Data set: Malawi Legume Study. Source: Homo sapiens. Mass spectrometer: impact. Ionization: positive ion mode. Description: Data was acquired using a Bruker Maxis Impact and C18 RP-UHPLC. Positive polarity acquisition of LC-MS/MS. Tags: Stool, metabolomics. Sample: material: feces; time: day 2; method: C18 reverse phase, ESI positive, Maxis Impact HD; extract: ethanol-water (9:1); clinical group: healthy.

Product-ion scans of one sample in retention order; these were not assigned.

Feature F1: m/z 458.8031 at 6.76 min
458.8010   1.00
337.2025   0.11
184.0734   0.10
104.1105   0.09
291.1730   0.09
136.9339   0.06
139.9163   0.06
172.9581   0.06
342.2394   0.05
338.2133   0.05
341.2366   0.05
190.9655   0.05
290.8078   0.05
131.0063   0.04
455.8023   0.04
456.3683   0.04
240.0951   0.04
180.1111   0.04
83.0935   0.04
93.0761   0.04
158.0425   0.04
180.9566   0.04
216.9810   0.04
320.1801   0.04
439.2173   0.04
167.0477   0.03
192.9606   0.03
254.9973   0.03

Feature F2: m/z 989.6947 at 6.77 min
524.3723   1.00
184.0763   0.32
525.3754   0.28
526.3770   0.04
104.1115   0.04
506.3577   0.03
185.0782   0.02
258.1115   0.02
341.3041   0.01

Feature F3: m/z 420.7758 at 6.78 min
299.6745   1.00
291.1717   0.94
184.0762   0.57
311.1818   0.38
300.1774   0.23
167.0453   0.16
290.8966   0.16
104.1132   0.14
139.0326   0.14
317.1806   0.13
308.6774   0.13
169.0494   0.12
180.9593   0.11
216.9814   0.11
281.9129   0.11
335.1980   0.11
158.0420   0.10
84.0870   0.09
118.9262   0.09
359.2506   0.09
286.0771   0.09
250.2760   0.09
281.8505   0.08
207.1892   0.08
136.9377   0.08
296.0515   0.08
282.1711   0.07
318.1804   0.07

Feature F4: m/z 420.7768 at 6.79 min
291.1715   1.00
299.6716   0.57
184.0768   0.29
300.1774   0.21
335.3439   0.19
359.2458   0.16
228.9824   0.13
190.9649   0.12
104.1146   0.11
240.0966   0.11
290.8992   0.10
282.1582   0.10
405.3794   0.09
180.9639   0.09
300.6741   0.08
418.3788   0.08
311.1804   0.08
158.0429   0.08
254.9967   0.07
167.0460   0.07
321.3295   0.07
112.9937   0.06
210.9758   0.06
95.0878   0.06
281.8742   0.06
146.9813   0.06
341.2352   0.06
322.3108   0.06

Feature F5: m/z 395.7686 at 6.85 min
299.6774   1.00
291.1713   0.40
360.2914   0.36
184.0754   0.31
300.1738   0.29
348.2902   0.23
393.3497   0.20
303.1874   0.20
287.0499   0.19
282.1611   0.15
85.0323   0.15
210.9724   0.15
270.1585   0.14
311.1898   0.14
185.0791   0.13
162.1185   0.12
270.1004   0.11
308.6768   0.11
350.3299   0.11
162.9517   0.10
326.3133   0.10
86.1016   0.10
228.9791   0.09
233.9647   0.09
259.8145   0.09
273.1605   0.09
284.9946   0.09
204.1822   0.09

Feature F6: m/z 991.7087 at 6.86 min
524.3718   1.00
184.0762   0.34
525.3753   0.30
526.3752   0.07
104.1112   0.04
506.3588   0.03
185.0793   0.02
546.3536   0.01
341.3039   0.01

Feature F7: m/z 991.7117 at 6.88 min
524.3711   1.00
184.0762   0.33
525.3749   0.30
526.3778   0.06
104.1114   0.05
506.3590   0.03
185.0782   0.02
341.3089   0.01
258.1121   0.01

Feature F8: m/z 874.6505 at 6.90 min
546.3564   1.00
487.2842   0.34
547.3573   0.27
488.2890   0.11
104.1118   0.08
524.3637   0.07
341.3087   0.05
487.2431   0.05
546.2474   0.05
548.3737   0.04
146.9882   0.04
487.2154   0.04
76.9004   0.04
86.1007   0.03
525.3858   0.03
551.5733   0.03
506.2878   0.03
202.1405   0.03
853.4855   0.02
518.7592   0.02
416.2106   0.02
184.0746   0.02
359.9249   0.02
297.1105   0.02
583.7274   0.02
546.4429   0.02
313.0818   0.02
448.2564   0.02

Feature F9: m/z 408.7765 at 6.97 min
291.1689   1.00
299.6739   0.63
300.1753   0.51
311.1850   0.33
406.3081   0.31
184.0809   0.29
282.1670   0.25
167.0499   0.22
406.3759   0.19
240.0995   0.19
406.3455   0.18
264.1315   0.17
282.1338   0.16
334.2252   0.16
392.3687   0.16
333.3371   0.15
393.3544   0.15
216.9830   0.15
322.3124   0.15
361.3143   0.15
154.0587   0.14
228.0457   0.14
141.1072   0.13
162.9530   0.13
360.3085   0.13
394.3990   0.13
136.9379   0.12
228.9758   0.12

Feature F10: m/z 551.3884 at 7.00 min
184.0760   1.00
104.1111   0.38
551.3895   0.36
548.3615   0.26
489.2848   0.15
125.0039   0.10
532.3805   0.08
549.3640   0.06
185.0781   0.05
86.1022   0.05
105.1141   0.04
367.3200   0.04
488.2827   0.03
490.2916   0.03
258.1128   0.03
343.3208   0.02
146.9865   0.02
549.3201   0.02
184.0382   0.02
491.2903   0.02
106.1150   0.01
533.3842   0.01
489.2045   0.01
166.0690   0.01
186.0819   0.01

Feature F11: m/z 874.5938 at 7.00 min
546.3529   1.00
487.2813   0.36
547.3568   0.29
104.1119   0.09
488.2832   0.08
341.3072   0.05
548.3607   0.05
146.9862   0.04
489.2890   0.01
342.3121   0.01
443.2503   0.01

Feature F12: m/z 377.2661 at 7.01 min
377.2687   1.00
120.0839   0.09
359.3448   0.05
90.9493   0.05
303.2248   0.05
333.2956   0.05
358.2927   0.05
329.2058   0.04
361.3566   0.04
212.2015   0.04
235.1405   0.04
347.4033   0.04
97.0340   0.04
167.1847   0.04
356.8111   0.04
357.3005   0.03
121.1064   0.03
357.2641   0.03
375.2745   0.03
123.0406   0.03
137.0740   0.03
330.2160   0.03
355.2466   0.03
374.2687   0.03
375.2088   0.03
375.2467   0.03
206.1292   0.02
311.1941   0.02

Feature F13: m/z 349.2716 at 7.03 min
349.2710   1.00
331.2150   0.45
313.2711   0.17
149.0132   0.15
231.1476   0.15
109.1047   0.11
85.1066   0.11
131.0039   0.11
332.2221   0.09
313.2086   0.09
79.0610   0.09
95.0901   0.08
112.0306   0.07
347.3385   0.07
81.0744   0.07
314.2068   0.07
295.1984   0.06
99.1210   0.06
137.1343   0.06
147.1195   0.06
149.1012   0.05
135.1167   0.05
239.2315   0.05
224.0579   0.05
112.9988   0.05
223.0343   0.05
105.0740   0.04
122.0659   0.04

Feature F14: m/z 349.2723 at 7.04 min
349.2727   1.00
331.2146   0.09
313.2771   0.09
347.3400   0.08
313.2017   0.07
239.2430   0.07
231.1481   0.07
167.0256   0.05
295.1917   0.05
314.2085   0.04
112.0331   0.04
149.0164   0.04
201.1334   0.04
147.1237   0.03
121.0349   0.03
332.2364   0.03
95.0898   0.03
257.2431   0.02
337.2151   0.02
333.2866   0.02
332.2899   0.02
81.0782   0.02
245.2263   0.02
305.2623   0.02
113.0348   0.02
313.7507   0.02
91.0501   0.02
96.0948   0.02

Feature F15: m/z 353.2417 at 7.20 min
351.2846   1.00
97.1063   0.17
95.0908   0.17
240.2726   0.15
116.0776   0.12
135.1242   0.12
268.3022   0.12
77.0102   0.12
265.2543   0.12
197.1571   0.11
279.2653   0.10
331.2978   0.10
247.2422   0.10
229.1173   0.09
235.1669   0.09
179.1840   0.08
306.2238   0.08
335.3076   0.08
350.2740   0.08
283.2531   0.08
332.3015   0.08
339.2957   0.08
175.1468   0.07
165.1638   0.07
84.0832   0.07
110.0740   0.07
111.0853   0.07
120.0846   0.07

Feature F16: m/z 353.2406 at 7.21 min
353.2440   1.00
351.2916   0.50
294.3229   0.11
135.1184   0.09
335.2850   0.09
95.0909   0.09
118.0917   0.08
149.1326   0.07
266.2988   0.07
332.3106   0.06
113.1354   0.06
85.1056   0.06
162.9922   0.06
331.3006   0.06
337.3147   0.06
189.1695   0.06
116.0774   0.06
204.1135   0.06
126.0206   0.05
280.3014   0.05
117.0741   0.05
97.1077   0.05
144.0998   0.05
156.1480   0.05
181.1613   0.05
249.1346   0.05
143.0189   0.04
153.1577   0.04

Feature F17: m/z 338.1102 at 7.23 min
338.1081   1.00
336.3484   0.62
85.1063   0.40
336.2886   0.39
255.1924   0.19
176.9812   0.17
159.0160   0.14
85.0704   0.13
171.0323   0.13
283.1267   0.13
219.0656   0.12
315.1798   0.12
112.0889   0.12
197.0239   0.12
188.0719   0.11
198.0391   0.11
140.9955   0.11
180.9936   0.10
151.1318   0.10
81.0759   0.09
151.1132   0.09
196.0477   0.09
309.1737   0.09
317.2754   0.09
334.1180   0.09
109.1067   0.08
172.9965   0.08
269.1830   0.08

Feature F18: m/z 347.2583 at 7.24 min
347.2552   1.00
345.2651   0.38
253.2564   0.14
327.2917   0.11
123.1218   0.10
241.2758   0.09
81.0764   0.07
299.2675   0.07
109.1047   0.06
124.0894   0.05
240.2706   0.05
97.1046   0.05
131.1119   0.04
334.9845   0.04
344.9850   0.04
185.1107   0.04
165.1683   0.04
175.1110   0.04
179.1434   0.04
84.0867   0.04
113.1382   0.04
145.1011   0.04
235.2205   0.04
85.0316   0.03
97.0926   0.03
136.9350   0.03
318.2766   0.03
234.1840   0.03

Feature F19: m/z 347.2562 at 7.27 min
347.2554   1.00
345.2525   0.07
95.0912   0.03
240.2693   0.02
241.2742   0.02
85.1045   0.02
236.2468   0.02
233.2261   0.02
83.0777   0.01
115.0513   0.01
313.0986   0.01
331.2368   0.01
213.1519   0.01
253.2094   0.01
149.1389   0.01
210.9690   0.01
109.1036   0.01
123.1168   0.01
133.0776   0.01
83.0909   0.01
272.2644   0.01
97.1038   0.01
140.0861   0.01
327.2900   0.01
345.1930   0.01
112.0830   0.01
253.2514   0.01
301.2757   0.01

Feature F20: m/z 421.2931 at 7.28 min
421.2944   1.00
419.2796   0.31
331.2639   0.13
113.0256   0.11
155.0170   0.04
419.3909   0.04
332.2697   0.03
84.0868   0.03
81.0772   0.02
84.0336   0.02
191.1077   0.02
321.1425   0.02
131.0078   0.02
419.1234   0.02
251.2108   0.01
291.1700   0.01
303.6751   0.01
402.2839   0.01
114.0683   0.01
300.1714   0.01
308.9013   0.01
374.3174   0.01
180.9939   0.01
331.2221   0.01
152.0962   0.01
202.1232   0.01
204.9443   0.01
413.3272   0.01

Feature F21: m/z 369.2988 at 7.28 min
369.2978   1.00
311.2957   0.23
367.2827   0.10
367.3327   0.10
109.1054   0.07
123.1194   0.07
352.3485   0.06
107.0912   0.06
305.2588   0.06
121.1028   0.05
81.0776   0.05
83.0902   0.05
85.0335   0.05
133.1068   0.05
354.3751   0.05
266.2876   0.05
95.0908   0.04
130.0571   0.04
192.1846   0.04
328.1425   0.04
85.0841   0.04
97.1066   0.04
367.2596   0.04
131.0716   0.04
267.2839   0.04
86.9925   0.03
322.3008   0.03
135.1174   0.03

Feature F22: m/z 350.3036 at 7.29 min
350.3032   1.00
348.3289   0.10
348.2625   0.05
325.2044   0.02
291.2247   0.01
348.3654   0.01
334.3098   0.01
343.2177   0.01
239.9275   0.01
92.0629   0.01
145.0940   0.01
254.9928   0.01
257.3078   0.01
151.0889   0.01
303.1786   0.01
125.0994   0.01
307.3038   0.01
310.3129   0.01
316.9652   0.01
158.0622   0.01
290.2203   0.01
242.1797   0.01
306.2754   0.01
322.2862   0.01
149.1308   0.01
179.1494   0.01
205.1582   0.01
275.2566   0.01

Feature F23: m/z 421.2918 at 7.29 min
421.2919   1.00
419.2749   0.35
331.2651   0.09
375.3070   0.06
113.0224   0.06
419.3595   0.06
205.1230   0.05
419.3920   0.05
182.1061   0.04
332.2649   0.04
401.3745   0.04
150.0924   0.03
359.2600   0.03
419.1987   0.03
351.3166   0.03
297.0981   0.03
373.2190   0.03
87.0463   0.03
184.0714   0.03
378.3530   0.03
418.2369   0.03
337.2666   0.03
363.2740   0.03
367.8746   0.03
376.2362   0.03
147.1202   0.02
222.1222   0.02
333.3287   0.02

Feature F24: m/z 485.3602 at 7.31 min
485.3582   1.00
341.3059   0.98
313.2750   0.64
482.3559   0.49
445.2714   0.44
342.3096   0.28
483.3938   0.22
483.3658   0.22
464.3082   0.14
314.2802   0.11
104.1112   0.10
310.3100   0.10
482.4052   0.08
216.0605   0.08
184.0848   0.07
86.1010   0.07
465.3183   0.07
155.0186   0.06
463.9378   0.06
125.0017   0.05
311.3141   0.05
393.2467   0.05
393.3181   0.05
109.1051   0.05
202.1185   0.05
247.0568   0.05
343.1928   0.05
446.2765   0.05

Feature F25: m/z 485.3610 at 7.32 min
313.2746   1.00
485.3599   0.90
341.3078   0.84
482.3476   0.54
482.3173   0.53
483.3376   0.27
445.2671   0.25
310.3107   0.20
483.3807   0.18
342.3122   0.17
184.0734   0.17
465.3148   0.15
342.2802   0.14
314.2766   0.13
464.3253   0.13
195.0048   0.11
155.0159   0.10
189.0291   0.09
285.2865   0.09
393.2423   0.09
86.1026   0.08
240.2418   0.07
146.0076   0.07
201.1345   0.07
247.0645   0.07
343.3156   0.06
182.0063   0.06
307.1716   0.06

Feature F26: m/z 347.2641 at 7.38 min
345.2679   1.00
345.2101   0.93
109.1114   0.56
199.2274   0.47
229.1996   0.47
188.9798   0.44
179.1306   0.43
194.9949   0.43
304.2629   0.43
176.1433   0.37
191.0304   0.37
83.0889   0.35
205.1576   0.35
311.2881   0.35
81.0740   0.34
119.0897   0.34
256.2049   0.34
265.2658   0.34
321.8795   0.31
345.3238   0.31
219.0372   0.29
239.1008   0.29
173.0144   0.28
221.1354   0.28
247.2427   0.28
219.2109   0.26
257.8722   0.25
293.1992   0.25

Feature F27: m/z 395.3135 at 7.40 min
395.3148   1.00
393.3860   0.11
393.2922   0.09
339.2988   0.05
352.3488   0.05
393.2162   0.04
169.0385   0.04
393.3521   0.04
269.2970   0.03
147.1195   0.03
251.1085   0.03
122.0253   0.03
283.1447   0.03
292.2957   0.03
321.2491   0.03
373.1622   0.03
347.1888   0.03
81.0759   0.03
135.1150   0.02
211.1109   0.02
134.1055   0.02
269.9956   0.02
112.1207   0.02
269.0949   0.02
282.1467   0.02
323.3226   0.02
355.2470   0.02
392.9821   0.02

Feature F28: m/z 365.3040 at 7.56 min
365.3032   1.00
363.2884   0.12
363.3772   0.01

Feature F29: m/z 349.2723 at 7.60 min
349.2719   1.00
306.2819   0.01
179.1440   0.01
165.1701   0.01
212.7718   0.01
347.2606   0.01
305.2425   0.01

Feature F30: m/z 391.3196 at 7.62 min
391.3197   1.00
389.2972   0.14
329.2429   0.09
374.2689   0.08
389.2626   0.07
389.3531   0.06
389.4138   0.05
85.0363   0.05
215.2478   0.05
257.0568   0.05
150.0602   0.05
84.0892   0.04
346.2819   0.04
385.8215   0.04
375.4188   0.04
87.0908   0.04
122.0269   0.04
273.1456   0.04
235.2192   0.04
241.1594   0.03
312.3092   0.03
138.0565   0.03
189.0871   0.03
76.0270   0.03
318.3197   0.03
343.2797   0.03
353.2985   0.03
354.1869   0.03
